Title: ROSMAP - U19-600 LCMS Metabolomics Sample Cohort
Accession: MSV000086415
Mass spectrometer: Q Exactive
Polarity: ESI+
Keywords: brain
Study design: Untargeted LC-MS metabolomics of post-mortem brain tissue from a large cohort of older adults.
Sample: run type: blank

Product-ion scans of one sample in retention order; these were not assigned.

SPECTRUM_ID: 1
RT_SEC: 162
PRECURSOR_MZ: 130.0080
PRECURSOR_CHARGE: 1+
|Mass|norm. int. %|
|-----|-----|
|113.964|60|
|107.951|6|
|97.008|8|
|96.010|9|
|88.024|5|
|88.005|6|
|87.005|100|
|84.045|9|
|77.999|11|
|72.938|6|

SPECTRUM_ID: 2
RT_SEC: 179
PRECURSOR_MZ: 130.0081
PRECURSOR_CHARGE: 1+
|Mass|norm. int. %|
|-----|-----|
|120.024|7|
|115.964|7|
|113.964|75|
|107.951|10|
|97.008|23|
|96.010|10|
|88.953|7|
|88.024|8|
|88.005|21|
|87.005|100|
|84.045|25|
|77.999|9|
|72.938|12|
|71.930|8|

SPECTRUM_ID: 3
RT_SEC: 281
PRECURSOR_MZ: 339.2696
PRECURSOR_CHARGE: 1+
|Mass|norm. int. %|
|-----|-----|
|339.270|100|
|329.860|4|
|244.258|4|
|224.000|5|
|204.957|5|
|201.984|4|
|181.900|4|
|177.896|5|
|91.888|6|
|90.977|21|
|82.946|4|
|80.948|8|
|74.097|14|

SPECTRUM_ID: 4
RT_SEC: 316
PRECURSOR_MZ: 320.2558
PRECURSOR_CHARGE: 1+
|Mass|norm. int. %|
|-----|-----|
|320.256|100|
|309.808|1|
|283.741|1|
|240.051|1|
|150.041|1|
|133.986|1|
|107.967|2|
|91.887|1|
|90.977|2|
|80.948|2|
|59.954|1|

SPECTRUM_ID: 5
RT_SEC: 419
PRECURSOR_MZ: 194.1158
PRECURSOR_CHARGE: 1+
|Mass|norm. int. %|
|-----|-----|
|194.117|100|
|186.159|6|
|152.942|7|
|135.044|53|
|113.964|13|
|96.032|7|
|89.060|20|
|83.005|6|
|78.114|6|
|65.035|6|
|58.066|12|
|52.011|6|

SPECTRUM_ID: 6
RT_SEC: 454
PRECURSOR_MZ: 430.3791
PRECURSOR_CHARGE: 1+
|Mass|norm. int. %|
|-----|-----|
|430.380|40|
|205.122|12|
|166.094|15|
|165.091|100|
|164.083|43|
|136.088|6|

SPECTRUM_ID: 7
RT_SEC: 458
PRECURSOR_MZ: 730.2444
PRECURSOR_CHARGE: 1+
|Mass|norm. int. %|
|-----|-----|
|505.711|8|
|485.079|7|
|386.891|12|
|344.327|9|
|326.959|8|
|281.259|8|
|265.272|83|
|264.268|100|
|252.268|14|
|87.008|6|
|83.094|6|

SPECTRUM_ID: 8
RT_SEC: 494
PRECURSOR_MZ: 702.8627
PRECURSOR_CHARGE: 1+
|Mass|norm. int. %|
|-----|-----|
|362.926|10|
|294.940|4|
|226.951|100|
|158.964|47|
|140.068|20|
|90.977|47|

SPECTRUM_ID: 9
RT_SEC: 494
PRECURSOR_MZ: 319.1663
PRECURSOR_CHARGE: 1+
|Mass|norm. int. %|
|-----|-----|
|319.166|100|
|252.876|6|
|250.916|3|
|184.889|57|
|90.977|12|

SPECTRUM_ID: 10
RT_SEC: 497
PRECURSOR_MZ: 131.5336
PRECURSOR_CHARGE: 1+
|Mass|norm. int. %|
|-----|-----|
|117.960|17|
|116.972|4|
|115.964|38|
|100.014|4|
|98.008|12|
|97.010|26|
|89.002|45|
|88.005|100|

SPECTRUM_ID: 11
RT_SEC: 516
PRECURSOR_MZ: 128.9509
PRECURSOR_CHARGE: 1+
|Mass|norm. int. %|
|-----|-----|
|113.964|71|
|111.969|4|
|96.010|9|
|87.005|100|
|86.007|6|
|77.999|13|
